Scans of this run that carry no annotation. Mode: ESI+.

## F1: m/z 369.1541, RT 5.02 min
peakList <- data.frame(moz = c(175.0752, 203.1068, 217.0858, 217.1219, 231.1016, 245.1170, 249.1118, 259.0965, 259.1328, 263.1281, 273.1117, 277.1192, 291.0867, 291.1225, 305.1381, 309.1455, 319.1169, 323.1486, 333.1330, 337.1402, 351.1423, 369.1528),
  ab = c(43, 49, 54, 52, 89, 61, 45, 59, 46, 45, 79, 74, 43, 100, 63, 67, 59, 53, 54, 60, 73, 60))

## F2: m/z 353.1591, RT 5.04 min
peakList <- data.frame(moz = c(187.1116, 201.0908, 215.1066, 229.0859, 229.1221, 233.0807, 233.1171, 247.0963, 247.1328, 257.1169, 261.1119, 275.0913, 275.1274, 289.1432, 293.1015, 293.1379, 303.1217, 307.1536, 317.1379, 335.1114, 335.1479, 353.1580),
  ab = c(44, 52, 62, 43, 62, 42, 57, 52, 56, 58, 43, 44, 85, 68, 55, 55, 51, 56, 53, 41, 90, 100))

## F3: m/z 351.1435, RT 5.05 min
peakList <- data.frame(moz = c(171.1169, 189.0908, 203.1065, 213.0908, 217.1223, 227.1064, 231.1014, 231.1379, 241.1223, 245.1171, 255.1014, 259.0962, 259.1328, 273.1119, 273.1485, 287.1274, 291.1211, 305.1379, 319.1135, 333.1322, 333.1683, 351.1398),
  ab = c(29, 28, 38, 28, 39, 44, 43, 30, 28, 49, 30, 31, 39, 48, 28, 49, 47, 58, 31, 62, 39, 100))

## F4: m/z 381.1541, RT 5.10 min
peakList <- data.frame(moz = c(187.1116, 215.1068, 229.0857, 229.1223, 231.1014, 243.1013, 257.1168, 261.1121, 271.1330, 275.1276, 285.1121, 289.1061, 289.1430, 303.1219, 317.1377, 321.1313, 331.1169, 335.1480, 345.1326, 363.1427, 363.1779, 381.1514),
  ab = c(32, 44, 32, 42, 36, 54, 58, 34, 36, 49, 54, 35, 32, 77, 50, 43, 46, 55, 41, 68, 31, 100))

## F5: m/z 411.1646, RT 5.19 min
peakList <- data.frame(moz = c(213.0909, 217.0858, 227.1063, 231.1012, 245.1169, 255.1014, 259.0966, 259.1328, 273.1118, 287.1274, 301.1061, 305.1381, 315.1225, 319.1167, 333.1327, 347.1467, 351.1419, 361.1269, 365.1579, 379.1355, 393.1525, 411.1613),
  ab = c(43, 45, 59, 42, 47, 53, 46, 47, 76, 68, 49, 54, 66, 44, 100, 50, 50, 64, 46, 54, 57, 84))

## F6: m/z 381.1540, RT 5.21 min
peakList <- data.frame(moz = c(201.0909, 203.1065, 215.1066, 229.0858, 229.1219, 243.1015, 257.1168, 261.1118, 271.1327, 275.1271, 285.1118, 289.1061, 289.1428, 303.1224, 317.1378, 321.1319, 331.1168, 335.1477, 345.1331, 349.1246, 363.1422, 381.1501),
  ab = c(43, 43, 52, 40, 58, 60, 66, 57, 42, 58, 59, 50, 43, 96, 50, 50, 58, 56, 43, 56, 82, 100))

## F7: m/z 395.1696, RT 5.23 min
peakList <- data.frame(moz = c(164.0704, 196.0966, 211.1114, 229.0859, 229.1220, 243.1014, 243.1373, 257.1166, 271.0956, 271.1326, 285.1119, 289.1065, 289.1425, 299.1274, 303.1213, 317.1015, 317.1380, 331.1526, 345.1320, 359.1487, 377.1583, 395.1663),
  ab = c(100, 88, 42, 40, 56, 47, 40, 48, 41, 72, 45, 43, 49, 53, 46, 41, 78, 56, 50, 52, 78, 68))

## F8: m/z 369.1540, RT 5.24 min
peakList <- data.frame(moz = c(109.0650, 159.0803, 189.0908, 203.1065, 213.0909, 217.0860, 217.1220, 231.1013, 245.1172, 249.1119, 259.0963, 263.1275, 273.1119, 277.1067, 277.1433, 291.1227, 305.1381, 309.1327, 319.1172, 337.1276, 351.1424, 369.1528),
  ab = c(48, 50, 58, 58, 48, 53, 47, 92, 86, 65, 72, 59, 75, 62, 46, 100, 57, 46, 73, 60, 83, 60))

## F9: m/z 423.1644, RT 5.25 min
peakList <- data.frame(moz = c(81.0341, 141.0546, 175.0075, 227.1066, 239.1065, 257.1174, 267.1012, 271.1325, 285.1121, 299.1274, 313.1062, 317.1377, 327.1223, 331.1171, 345.1330, 359.1483, 373.1273, 377.1581, 391.1342, 405.1531, 405.1897, 423.1634),
  ab = c(48, 49, 48, 31, 31, 30, 31, 31, 42, 45, 32, 30, 40, 41, 53, 42, 34, 36, 37, 61, 33, 100))

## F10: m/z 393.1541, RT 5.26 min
peakList <- data.frame(moz = c(201.0909, 213.0911, 227.1065, 241.1222, 255.1013, 269.1172, 273.1117, 283.1324, 287.1273, 297.1119, 301.1059, 301.1430, 315.1220, 315.1580, 329.1375, 333.1315, 347.1481, 357.1333, 361.1276, 375.1424, 375.1776, 393.1507),
  ab = c(22, 22, 28, 22, 30, 31, 29, 29, 38, 24, 26, 32, 49, 22, 36, 32, 41, 28, 28, 51, 30, 100))

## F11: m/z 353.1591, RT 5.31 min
peakList <- data.frame(moz = c(173.0960, 187.1116, 201.0909, 215.1066, 219.1015, 229.1220, 233.0809, 233.1171, 243.1014, 247.0965, 247.1327, 257.1169, 261.1119, 275.1273, 289.1433, 293.1378, 303.1221, 307.1535, 317.1382, 321.1306, 335.1479, 353.1580),
  ab = c(40, 39, 38, 61, 49, 54, 37, 50, 41, 47, 50, 46, 51, 76, 60, 55, 52, 62, 44, 41, 84, 100))

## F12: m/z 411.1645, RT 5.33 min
peakList <- data.frame(moz = c(213.0910, 215.1065, 227.1065, 231.1016, 241.0856, 245.1171, 255.1011, 269.1169, 273.1120, 287.1285, 301.1065, 305.1378, 315.1226, 319.1168, 333.1326, 347.1469, 361.1275, 365.1578, 375.1422, 379.1358, 393.1524, 411.1613),
  ab = c(51, 59, 59, 58, 50, 61, 52, 55, 83, 81, 61, 64, 95, 52, 100, 60, 71, 50, 50, 55, 76, 77))

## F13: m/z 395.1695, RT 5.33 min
peakList <- data.frame(moz = c(173.0959, 201.0908, 215.1067, 229.1222, 243.1016, 257.1169, 271.0961, 271.1327, 275.1274, 285.1115, 289.1076, 289.1432, 299.1273, 303.1220, 317.1015, 317.1378, 331.1537, 335.1476, 345.1320, 359.1491, 377.1577, 395.1665),
  ab = c(40, 41, 39, 40, 45, 56, 40, 54, 42, 44, 39, 57, 49, 59, 53, 90, 66, 45, 52, 45, 77, 100))

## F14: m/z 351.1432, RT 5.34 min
peakList <- data.frame(moz = c(157.1013, 173.0961, 185.0959, 203.1066, 213.0910, 217.1221, 227.1064, 231.1014, 231.1379, 245.1172, 259.0961, 259.1325, 273.1118, 273.1483, 287.1273, 287.1640, 291.1220, 305.1378, 319.1156, 333.1324, 333.1690, 351.1409),
  ab = c(27, 27, 32, 36, 29, 31, 40, 42, 27, 61, 33, 36, 53, 29, 37, 31, 50, 56, 36, 57, 41, 100))

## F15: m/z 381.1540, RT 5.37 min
peakList <- data.frame(moz = c(201.0909, 215.1064, 229.0860, 229.1221, 243.1014, 243.1377, 257.1171, 271.0959, 275.1276, 285.1114, 289.1068, 303.1221, 303.1581, 317.1380, 321.1317, 331.1170, 335.1475, 345.1687, 349.1260, 363.1422, 363.1782, 381.1502),
  ab = c(45, 55, 38, 52, 52, 38, 51, 37, 52, 58, 43, 82, 40, 62, 45, 50, 46, 42, 63, 66, 43, 100))

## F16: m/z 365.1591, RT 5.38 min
peakList <- data.frame(moz = c(199.1115, 213.0907, 215.1065, 217.1221, 227.1066, 231.1015, 241.1220, 245.1172, 259.0959, 259.1328, 269.1165, 273.1118, 273.1482, 287.1274, 301.1431, 305.1371, 315.1217, 319.1536, 329.1378, 333.1331, 347.1479, 365.1565),
  ab = c(28, 25, 26, 28, 40, 26, 37, 42, 24, 37, 27, 37, 26, 55, 47, 41, 34, 50, 25, 30, 63, 100))

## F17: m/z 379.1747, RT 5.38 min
peakList <- data.frame(moz = c(227.1066, 231.1014, 241.1219, 255.1014, 255.1378, 259.0963, 273.1119, 273.1482, 283.1327, 287.1273, 301.1068, 301.1430, 315.1587, 319.1166, 319.1525, 333.1331, 333.1693, 343.1537, 347.1105, 361.1268, 361.1631, 379.1725),
  ab = c(33, 40, 38, 37, 44, 32, 46, 35, 34, 38, 41, 59, 46, 40, 33, 39, 42, 44, 34, 40, 75, 100))

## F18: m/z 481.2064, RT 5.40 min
peakList <- data.frame(moz = c(83.0497, 95.0496, 109.0649, 119.0856, 163.0752, 203.0703, 255.1017, 269.1168, 315.1228, 343.1175, 357.1342, 371.1122, 371.1487, 375.1426, 385.1275, 385.1633, 389.1221, 403.1365, 431.1343, 445.1855, 463.1616, 463.1980),
  ab = c(80, 64, 87, 71, 77, 63, 65, 73, 68, 100, 95, 69, 75, 85, 72, 85, 72, 95, 64, 63, 66, 71))

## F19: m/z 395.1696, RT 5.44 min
peakList <- data.frame(moz = c(215.1066, 229.0862, 229.1223, 239.1065, 257.1167, 271.1324, 275.1273, 285.1118, 289.1068, 289.1433, 299.1275, 303.1216, 303.1585, 317.1379, 331.1534, 335.1469, 345.1329, 349.1627, 359.1487, 363.1060, 377.1589, 395.1665),
  ab = c(59, 52, 46, 44, 65, 64, 59, 54, 50, 59, 64, 59, 48, 97, 76, 60, 68, 53, 49, 44, 89, 100))

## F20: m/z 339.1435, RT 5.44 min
peakList <- data.frame(moz = c(161.0960, 173.0958, 177.0909, 187.1116, 191.1066, 201.0910, 205.0858, 215.1065, 219.1014, 229.0858, 233.1171, 243.1012, 247.0965, 247.1327, 261.1121, 279.1222, 289.1067, 293.1378, 307.1169, 321.1321, 321.1692, 339.1420),
  ab = c(45, 52, 44, 47, 48, 67, 51, 63, 89, 47, 76, 59, 60, 46, 100, 89, 53, 68, 61, 75, 49, 85))

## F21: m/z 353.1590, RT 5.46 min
peakList <- data.frame(moz = c(173.0960, 187.1116, 189.0908, 201.0908, 215.1065, 219.1015, 229.1222, 233.1169, 243.1012, 247.0965, 247.1326, 257.1170, 261.1122, 275.0917, 275.1275, 289.1431, 293.1380, 303.1223, 307.1535, 321.1330, 335.1479, 353.1581),
  ab = c(40, 47, 39, 41, 57, 39, 55, 48, 41, 48, 51, 53, 52, 38, 93, 53, 55, 51, 52, 53, 80, 100))

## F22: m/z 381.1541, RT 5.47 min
peakList <- data.frame(moz = c(201.0907, 215.1065, 229.0862, 229.1217, 243.1012, 257.1169, 261.1119, 275.1279, 285.1125, 289.1065, 289.1428, 303.1224, 303.1584, 317.1380, 321.1327, 331.1165, 335.1468, 345.1698, 349.1258, 363.1425, 363.1777, 381.1512),
  ab = c(34, 40, 33, 36, 50, 51, 43, 60, 42, 43, 38, 75, 34, 37, 61, 40, 42, 36, 44, 72, 36, 100))

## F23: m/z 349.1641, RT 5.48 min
peakList <- data.frame(moz = c(173.0960, 201.0909, 211.1115, 215.1066, 225.1272, 229.0858, 229.1223, 243.1014, 243.1377, 257.1169, 271.0959, 271.1324, 285.1482, 289.1064, 289.1424, 303.1219, 303.1589, 313.1430, 317.1358, 331.1171, 331.1523, 349.1609),
  ab = c(26, 28, 27, 36, 25, 29, 29, 34, 43, 26, 29, 40, 32, 33, 35, 24, 45, 26, 25, 25, 57, 100))

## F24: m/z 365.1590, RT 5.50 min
peakList <- data.frame(moz = c(199.1116, 203.1064, 213.0908, 217.1221, 227.1065, 231.1015, 241.1221, 245.1171, 259.0959, 259.1327, 269.1169, 273.1118, 287.1274, 301.1431, 305.1373, 315.1221, 319.1534, 329.1384, 333.1305, 347.1481, 347.1835, 365.1563),
  ab = c(29, 27, 29, 31, 46, 35, 36, 39, 30, 47, 34, 31, 56, 42, 42, 41, 51, 27, 34, 75, 32, 100))

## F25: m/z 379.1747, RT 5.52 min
peakList <- data.frame(moz = c(213.0907, 227.1066, 241.1220, 245.1170, 255.1377, 273.1118, 273.1484, 283.1326, 287.1272, 301.1070, 301.1431, 315.1589, 319.1173, 319.1530, 329.1381, 333.1334, 333.1688, 343.1536, 347.1450, 361.1274, 361.1630, 379.1721),
  ab = c(35, 33, 37, 34, 37, 42, 38, 38, 36, 51, 55, 49, 48, 43, 36, 38, 39, 33, 34, 41, 75, 100))

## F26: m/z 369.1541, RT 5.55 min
peakList <- data.frame(moz = c(173.0958, 189.0911, 203.1066, 213.0908, 217.0859, 227.1064, 231.1015, 235.0963, 245.1172, 249.1124, 259.0965, 263.1276, 273.1118, 277.1068, 291.1229, 305.1381, 309.1327, 319.1178, 323.1483, 337.1275, 351.1430, 369.1520),
  ab = c(48, 56, 46, 46, 60, 43, 85, 43, 85, 50, 59, 53, 77, 70, 97, 58, 64, 71, 52, 69, 79, 100))

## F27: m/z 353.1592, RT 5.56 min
peakList <- data.frame(moz = c(173.0961, 187.1117, 201.0909, 215.1066, 219.1014, 229.1219, 233.0808, 233.1168, 243.1013, 247.0965, 247.1327, 257.1168, 261.1122, 275.1274, 289.1431, 293.1015, 293.1380, 303.1223, 307.1538, 321.1303, 335.1482, 353.1581),
  ab = c(42, 39, 43, 66, 42, 61, 44, 50, 48, 42, 57, 51, 42, 89, 54, 37, 66, 54, 44, 44, 70, 100))

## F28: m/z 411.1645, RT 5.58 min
peakList <- data.frame(moz = c(59.0499, 173.0959, 227.1062, 231.1012, 245.1169, 255.1013, 259.0966, 273.1124, 287.1274, 301.1065, 305.1379, 315.1223, 319.1169, 333.1326, 347.1474, 351.1421, 361.1273, 365.1570, 375.1427, 379.1355, 393.1533, 411.1599),
  ab = c(46, 45, 59, 64, 52, 58, 45, 83, 62, 61, 50, 72, 49, 100, 57, 51, 68, 45, 49, 47, 75, 68))

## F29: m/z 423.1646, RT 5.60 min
peakList <- data.frame(moz = c(215.1065, 239.1064, 253.1220, 257.1170, 271.0961, 285.1119, 299.1277, 303.1224, 313.1064, 317.1378, 327.1223, 327.1594, 331.1166, 331.1528, 345.1321, 359.1478, 363.1415, 373.1276, 377.1578, 391.1366, 405.1530, 423.1630),
  ab = c(35, 33, 31, 39, 31, 38, 35, 39, 32, 34, 44, 34, 32, 36, 58, 35, 31, 45, 31, 39, 52, 100))

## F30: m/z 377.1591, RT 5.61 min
peakList <- data.frame(moz = c(211.1115, 225.1271, 229.1220, 239.1063, 243.1014, 243.1377, 253.1220, 257.1169, 271.0962, 271.1325, 281.1167, 285.1480, 289.1427, 299.1272, 313.1432, 317.1369, 327.1218, 331.1533, 345.1306, 359.1479, 359.1839, 377.1570),
  ab = c(25, 23, 21, 24, 19, 21, 27, 31, 21, 35, 21, 26, 18, 42, 30, 38, 20, 44, 21, 50, 30, 100))

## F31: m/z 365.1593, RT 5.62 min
peakList <- data.frame(moz = c(171.1167, 187.1116, 199.1116, 213.0910, 227.1063, 231.1014, 241.1220, 245.1171, 259.1326, 269.1172, 273.1117, 273.1479, 287.1273, 291.1223, 301.1430, 305.1378, 315.1219, 319.1534, 333.1313, 347.1482, 347.1831, 365.1568),
  ab = c(25, 26, 29, 28, 35, 37, 41, 35, 43, 32, 38, 26, 54, 24, 42, 44, 41, 45, 36, 64, 29, 100))

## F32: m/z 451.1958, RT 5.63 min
peakList <- data.frame(moz = c(173.0958, 225.0909, 269.1171, 285.1119, 299.1277, 313.1071, 313.1430, 327.1223, 327.1585, 341.1372, 345.1326, 355.1530, 359.1481, 373.1277, 373.1630, 387.1420, 401.1216, 401.1585, 419.1299, 433.1482, 433.1839, 451.1944),
  ab = c(39, 40, 39, 46, 51, 43, 52, 55, 51, 55, 49, 44, 43, 69, 53, 42, 42, 56, 42, 43, 64, 100))

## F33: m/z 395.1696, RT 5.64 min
peakList <- data.frame(moz = c(173.0960, 187.1116, 229.1223, 243.1013, 257.1172, 271.1326, 275.1275, 285.1117, 289.1065, 289.1431, 299.1274, 303.1222, 317.1011, 317.1376, 331.1537, 335.1466, 345.1325, 349.1635, 359.1480, 363.1419, 377.1588, 395.1680),
  ab = c(43, 40, 59, 43, 59, 72, 49, 59, 49, 48, 69, 51, 48, 98, 59, 44, 69, 49, 43, 62, 83, 100))

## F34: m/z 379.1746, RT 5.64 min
peakList <- data.frame(moz = c(68.0952, 227.1065, 231.1012, 241.1220, 255.1011, 255.1376, 259.1324, 273.1120, 273.1482, 283.1325, 287.1273, 301.1067, 301.1431, 315.1587, 319.1533, 329.1380, 333.1328, 333.1687, 343.1535, 347.1454, 361.1638, 379.1726),
  ab = c(41, 35, 36, 38, 38, 41, 41, 38, 42, 38, 41, 41, 68, 46, 40, 38, 37, 44, 36, 36, 74, 100))

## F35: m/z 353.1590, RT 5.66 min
peakList <- data.frame(moz = c(68.0680, 173.0962, 187.1116, 201.0907, 215.1064, 219.1014, 229.1221, 233.1170, 243.1016, 247.0964, 247.1326, 257.1169, 261.1121, 275.0913, 275.1274, 289.1429, 293.1378, 303.1219, 307.1533, 321.1328, 335.1479, 353.1580),
  ab = c(50, 44, 47, 50, 62, 39, 63, 52, 39, 46, 45, 42, 48, 38, 87, 43, 44, 44, 57, 49, 83, 100))

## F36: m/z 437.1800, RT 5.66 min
peakList <- data.frame(moz = c(245.1171, 253.1219, 257.1166, 271.1327, 281.1166, 285.1121, 295.1320, 299.1272, 313.1061, 313.1433, 327.1225, 331.1533, 341.1380, 345.1325, 359.1477, 373.1634, 377.1566, 387.1428, 401.1587, 405.1519, 419.1696, 437.1790),
  ab = c(36, 45, 42, 36, 37, 51, 39, 67, 38, 56, 55, 37, 73, 50, 82, 55, 37, 56, 43, 46, 75, 100))

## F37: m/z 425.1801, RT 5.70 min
peakList <- data.frame(moz = c(173.0960, 227.1065, 231.1012, 245.1168, 255.1017, 269.1171, 273.1117, 287.1276, 301.1062, 301.1432, 315.1225, 329.1378, 333.1320, 347.1475, 361.1272, 361.1631, 365.1578, 375.1430, 379.1740, 389.1584, 393.1535, 425.1779),
  ab = c(58, 71, 61, 59, 63, 69, 68, 78, 56, 58, 100, 79, 60, 75, 56, 60, 77, 67, 54, 56, 62, 64))

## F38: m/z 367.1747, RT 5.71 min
peakList <- data.frame(moz = c(59.0499, 187.1118, 201.0908, 215.1065, 229.0858, 229.1221, 243.1015, 247.0965, 261.1117, 271.1327, 275.0911, 289.1070, 289.1432, 307.1167, 307.1537, 317.1378, 321.1684, 331.1531, 335.1118, 349.1274, 349.1628, 367.1711),
  ab = c(54, 54, 67, 61, 59, 71, 55, 65, 59, 64, 60, 77, 94, 64, 54, 59, 53, 57, 58, 59, 83, 100))

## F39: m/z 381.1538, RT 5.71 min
peakList <- data.frame(moz = c(201.0910, 215.1067, 229.1224, 233.1171, 243.1014, 257.1170, 261.1122, 271.0963, 271.1328, 275.1274, 285.1123, 289.1070, 289.1431, 303.1226, 317.1378, 321.1318, 331.1176, 335.1482, 349.1277, 363.1430, 363.1787, 381.1515),
  ab = c(42, 57, 40, 38, 52, 51, 45, 37, 38, 57, 48, 42, 42, 69, 44, 51, 46, 49, 50, 66, 53, 100))

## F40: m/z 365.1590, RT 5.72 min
peakList <- data.frame(moz = c(199.1117, 203.1065, 217.1220, 227.1066, 231.1015, 241.1221, 245.1171, 259.1328, 269.1171, 273.1121, 273.1483, 287.1275, 301.1432, 305.1003, 305.1378, 315.1223, 319.1534, 329.1380, 333.1314, 347.1482, 347.1837, 365.1571),
  ab = c(28, 25, 24, 35, 24, 35, 37, 44, 27, 30, 24, 55, 38, 23, 45, 32, 45, 24, 38, 58, 25, 100))

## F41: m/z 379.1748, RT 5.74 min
peakList <- data.frame(moz = c(227.1065, 231.1015, 241.1220, 245.1172, 255.1377, 259.0965, 259.1327, 273.1118, 273.1486, 283.1324, 287.1274, 301.1072, 301.1431, 315.1587, 319.1171, 319.1537, 329.1379, 333.1692, 343.1532, 347.1462, 361.1640, 379.1727),
  ab = c(32, 32, 37, 34, 36, 32, 37, 38, 36, 33, 34, 33, 61, 46, 34, 44, 35, 32, 36, 32, 65, 100))

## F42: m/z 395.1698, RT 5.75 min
peakList <- data.frame(moz = c(67.9535, 109.0651, 201.0911, 215.1065, 229.1221, 243.1014, 257.1169, 271.1324, 275.1276, 285.1120, 289.1430, 299.1278, 303.1221, 303.1594, 317.1380, 331.1535, 335.1479, 345.1330, 349.1632, 363.1418, 377.1583, 395.1675),
  ab = c(75, 40, 47, 48, 53, 45, 65, 51, 38, 44, 56, 55, 51, 43, 91, 62, 55, 59, 46, 58, 73, 100))

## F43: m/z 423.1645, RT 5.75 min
peakList <- data.frame(moz = c(215.1064, 239.1066, 243.1015, 257.1171, 271.0964, 271.1324, 285.1118, 299.1273, 313.1066, 313.1434, 317.1377, 327.1588, 331.1168, 345.1326, 345.1684, 363.1432, 373.1281, 377.1584, 391.1364, 405.1529, 405.1905, 423.1634),
  ab = c(26, 26, 27, 40, 27, 28, 38, 36, 31, 24, 32, 31, 23, 50, 32, 42, 33, 31, 41, 27, 37, 100))

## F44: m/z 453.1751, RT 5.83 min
peakList <- data.frame(moz = c(109.0651, 227.1067, 255.1017, 269.1172, 283.1326, 297.1123, 301.1067, 311.1271, 315.1220, 329.1382, 343.1169, 347.1475, 357.1325, 357.1681, 361.1274, 375.1431, 389.1589, 403.1388, 417.1898, 421.1460, 435.1644, 453.1732),
  ab = c(49, 51, 43, 44, 41, 40, 41, 40, 60, 47, 59, 43, 57, 44, 63, 66, 43, 55, 41, 52, 49, 100))

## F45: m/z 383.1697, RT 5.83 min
peakList <- data.frame(moz = c(177.0909, 203.1065, 213.0911, 217.0856, 217.1223, 227.1064, 231.1015, 245.1172, 259.1333, 273.1122, 277.1433, 287.1277, 291.1222, 305.1020, 305.1381, 319.1532, 323.1485, 333.1329, 337.1621, 351.1425, 365.1574, 383.1651),
  ab = c(45, 48, 46, 45, 54, 54, 75, 72, 54, 70, 46, 71, 62, 46, 100, 47, 59, 62, 47, 61, 75, 60))

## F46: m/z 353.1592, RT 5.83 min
peakList <- data.frame(moz = c(159.0803, 173.0961, 187.1116, 201.0908, 215.1065, 219.1015, 229.1224, 233.1172, 243.1015, 247.0964, 247.1326, 257.1168, 261.1117, 275.1276, 289.1431, 293.1380, 303.1225, 307.1542, 317.1382, 321.1321, 335.1477, 353.1556),
  ab = c(37, 43, 45, 42, 61, 47, 54, 49, 44, 35, 53, 36, 48, 76, 44, 55, 51, 50, 37, 51, 63, 100))

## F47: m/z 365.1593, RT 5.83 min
peakList <- data.frame(moz = c(199.1116, 213.1272, 215.1065, 217.1224, 227.1065, 231.1017, 241.1219, 245.1169, 259.1327, 269.1169, 273.1118, 273.1481, 287.1277, 287.1632, 301.1432, 305.1377, 315.1224, 319.1532, 333.1309, 347.1482, 347.1835, 365.1567),
  ab = c(32, 28, 25, 26, 37, 28, 38, 36, 42, 25, 34, 29, 58, 26, 34, 45, 29, 41, 33, 53, 32, 100))

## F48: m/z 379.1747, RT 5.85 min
peakList <- data.frame(moz = c(213.0909, 227.1063, 241.1219, 255.1376, 259.1327, 269.1170, 273.1118, 273.1484, 283.1326, 287.1276, 301.1065, 301.1432, 315.1591, 319.1163, 319.1528, 329.1378, 333.1326, 333.1689, 343.1538, 347.1465, 361.1641, 379.1725),
  ab = c(29, 33, 35, 34, 29, 28, 37, 31, 31, 35, 30, 56, 41, 34, 42, 37, 29, 43, 32, 36, 59, 100))

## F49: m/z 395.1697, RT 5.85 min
peakList <- data.frame(moz = c(215.1066, 229.1221, 243.1011, 257.1166, 261.1122, 271.1326, 275.1276, 285.1115, 289.1062, 289.1433, 299.1273, 303.1210, 303.1586, 317.1381, 331.1539, 335.1473, 345.1327, 349.1631, 359.1476, 363.1436, 377.1584, 395.1666),
  ab = c(43, 33, 30, 54, 34, 48, 30, 34, 34, 49, 60, 38, 30, 70, 47, 45, 53, 49, 32, 31, 54, 100))

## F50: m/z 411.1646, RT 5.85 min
peakList <- data.frame(moz = c(213.0911, 227.1065, 231.1014, 255.1014, 259.0966, 259.1328, 273.1124, 287.1285, 291.1220, 301.1065, 305.1380, 315.1223, 319.1178, 333.1327, 347.1486, 351.1417, 361.1276, 365.1571, 379.1375, 393.1525, 393.1896, 411.1602),
  ab = c(40, 42, 46, 55, 43, 45, 60, 41, 40, 65, 51, 68, 58, 100, 58, 54, 70, 44, 74, 57, 59, 79))

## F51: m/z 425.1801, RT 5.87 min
peakList <- data.frame(moz = c(213.0910, 217.1222, 227.1062, 231.1016, 241.1221, 255.1012, 269.1172, 273.1119, 287.1275, 301.1432, 315.1223, 319.1171, 319.1520, 329.1378, 333.1322, 347.1482, 361.1631, 365.1570, 375.1438, 393.1530, 407.1676, 425.1782),
  ab = c(54, 55, 50, 52, 71, 55, 70, 76, 69, 73, 89, 59, 53, 99, 75, 100, 62, 52, 92, 63, 58, 78))

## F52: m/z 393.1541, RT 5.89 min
peakList <- data.frame(moz = c(227.1063, 241.1224, 255.1016, 269.1169, 273.1119, 283.1326, 287.1276, 297.1123, 297.1484, 301.1433, 315.1223, 315.1587, 329.1380, 329.1743, 333.1328, 347.1480, 347.1842, 361.1262, 361.1620, 375.1429, 375.1788, 393.1512),
  ab = c(29, 29, 29, 29, 28, 26, 39, 26, 26, 31, 49, 40, 27, 34, 36, 27, 26, 31, 27, 37, 47, 100))

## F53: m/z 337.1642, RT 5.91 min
peakList <- data.frame(moz = c(73.0654, 189.0909, 199.1118, 203.1066, 213.1273, 217.0858, 217.1221, 231.1014, 231.1378, 245.0809, 245.1170, 259.0963, 259.1328, 273.1483, 277.1071, 277.1432, 291.1232, 291.1588, 301.1430, 305.1373, 319.1535, 337.1633),
  ab = c(29, 36, 30, 33, 27, 40, 34, 45, 45, 28, 43, 33, 48, 42, 41, 38, 31, 47, 28, 31, 60, 100))

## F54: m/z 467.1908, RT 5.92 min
peakList <- data.frame(moz = c(95.0495, 121.0649, 133.1014, 173.0959, 215.1066, 227.1062, 255.1012, 283.1327, 297.1126, 311.1276, 315.1224, 315.1588, 329.1389, 339.1230, 343.1533, 357.1333, 371.1479, 375.1429, 389.1578, 417.1529, 449.1801, 467.1884),
  ab = c(40, 37, 44, 37, 38, 41, 39, 57, 45, 51, 50, 39, 52, 50, 42, 53, 79, 48, 69, 49, 43, 100))

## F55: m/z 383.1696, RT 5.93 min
peakList <- data.frame(moz = c(189.0909, 217.1220, 227.1067, 231.1012, 245.0808, 245.1170, 259.0965, 259.1327, 263.0915, 273.1124, 277.1067, 287.1275, 291.1222, 305.1021, 305.1382, 319.1531, 323.1487, 333.1325, 347.1482, 351.1430, 365.1574, 383.1683),
  ab = c(44, 48, 54, 50, 44, 73, 45, 63, 44, 59, 51, 64, 54, 46, 100, 58, 49, 89, 43, 55, 61, 55))

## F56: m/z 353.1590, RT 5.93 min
peakList <- data.frame(moz = c(173.0960, 187.1117, 191.1066, 201.0910, 205.1223, 215.1064, 219.1016, 229.1222, 233.1173, 243.1015, 247.0964, 247.1329, 257.1172, 261.1122, 275.1276, 289.1432, 293.1379, 303.1223, 307.1536, 321.1325, 335.1475, 353.1578),
  ab = c(28, 33, 27, 32, 27, 52, 31, 37, 40, 41, 31, 41, 27, 38, 74, 37, 42, 36, 35, 47, 55, 100))

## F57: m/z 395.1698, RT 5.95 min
peakList <- data.frame(moz = c(187.1116, 215.1066, 229.1223, 243.1013, 243.1377, 257.1171, 271.1328, 275.1282, 285.1116, 289.1432, 299.1276, 303.1223, 317.1381, 321.1322, 331.1533, 335.1121, 335.1474, 345.1322, 349.1641, 363.1427, 377.1584, 395.1673),
  ab = c(39, 49, 49, 48, 55, 47, 62, 41, 42, 47, 51, 65, 79, 38, 59, 39, 48, 60, 55, 54, 83, 100))

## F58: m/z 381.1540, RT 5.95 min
peakList <- data.frame(moz = c(187.1116, 201.0908, 215.1067, 229.0859, 229.1221, 243.1016, 257.1169, 261.1119, 271.0963, 275.1277, 289.1066, 289.1432, 303.1223, 303.1591, 317.1380, 321.1327, 331.1166, 335.1470, 349.1273, 363.1436, 363.1787, 381.1514),
  ab = c(39, 42, 55, 40, 46, 63, 44, 54, 48, 46, 56, 38, 81, 41, 38, 55, 46, 41, 63, 58, 58, 100))

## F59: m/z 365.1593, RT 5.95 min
peakList <- data.frame(moz = c(171.1165, 185.0960, 199.1117, 213.1272, 217.1221, 227.1065, 231.1013, 231.1376, 241.1221, 245.1171, 259.1326, 269.1172, 273.1120, 287.1277, 301.1429, 305.1375, 315.1227, 319.1534, 333.1312, 347.1488, 347.1834, 365.1570),
  ab = c(20, 25, 23, 19, 21, 29, 22, 19, 28, 33, 33, 22, 29, 45, 27, 38, 25, 34, 28, 39, 28, 100))

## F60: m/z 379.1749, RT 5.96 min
peakList <- data.frame(moz = c(213.1272, 227.1065, 231.1014, 231.1379, 241.1219, 255.1376, 259.1331, 273.1119, 273.1483, 283.1325, 287.1273, 301.1069, 301.1432, 315.1593, 319.1175, 319.1534, 329.1375, 333.1691, 343.1537, 347.1472, 361.1635, 379.1732),
  ab = c(29, 39, 27, 28, 35, 35, 28, 32, 33, 34, 32, 29, 49, 42, 29, 55, 27, 39, 37, 45, 55, 100))

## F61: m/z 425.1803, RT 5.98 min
peakList <- data.frame(moz = c(68.0295, 123.0807, 215.1067, 227.1066, 245.0810, 245.1170, 255.1014, 269.1163, 273.1118, 287.1278, 301.1066, 301.1437, 305.1377, 315.1220, 329.1375, 333.1325, 347.1121, 347.1474, 357.1337, 375.1435, 407.1689, 425.1777),
  ab = c(100, 48, 52, 59, 49, 54, 49, 49, 49, 78, 61, 61, 50, 78, 71, 70, 51, 98, 53, 69, 77, 79))

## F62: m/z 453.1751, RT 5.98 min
peakList <- data.frame(moz = c(81.0704, 105.0703, 107.0858, 109.0651, 119.0857, 123.0806, 135.0804, 147.0804, 163.0752, 269.1172, 297.1121, 301.1429, 315.1222, 343.1177, 357.1331, 357.1687, 361.1270, 375.1428, 403.1373, 421.1468, 435.1644, 453.1732),
  ab = c(36, 36, 38, 36, 38, 34, 35, 36, 36, 40, 35, 36, 47, 43, 47, 41, 44, 59, 42, 43, 52, 100))

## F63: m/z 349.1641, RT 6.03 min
peakList <- data.frame(moz = c(157.1012, 171.1168, 173.0959, 187.1114, 201.0909, 215.1066, 229.0859, 229.1221, 243.1015, 243.1378, 257.1169, 257.1533, 271.1326, 285.1483, 289.1069, 289.1432, 303.1588, 313.1432, 317.1365, 331.1534, 331.1896, 349.1626),
  ab = c(18, 17, 17, 19, 19, 24, 18, 31, 21, 29, 24, 24, 37, 22, 21, 37, 37, 20, 24, 42, 17, 100))

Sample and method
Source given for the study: environmental samples
Mass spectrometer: QExactive+
Study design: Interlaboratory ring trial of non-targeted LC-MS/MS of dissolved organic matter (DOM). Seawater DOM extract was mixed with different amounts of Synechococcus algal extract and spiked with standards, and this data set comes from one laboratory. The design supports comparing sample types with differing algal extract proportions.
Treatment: DOM plus low algal extract (5 ug)
Material: seawater DOM extract (SPE PPL) mixed with algal extract
Study: DOM LCMS Interlab Ring Trial - Lab 9
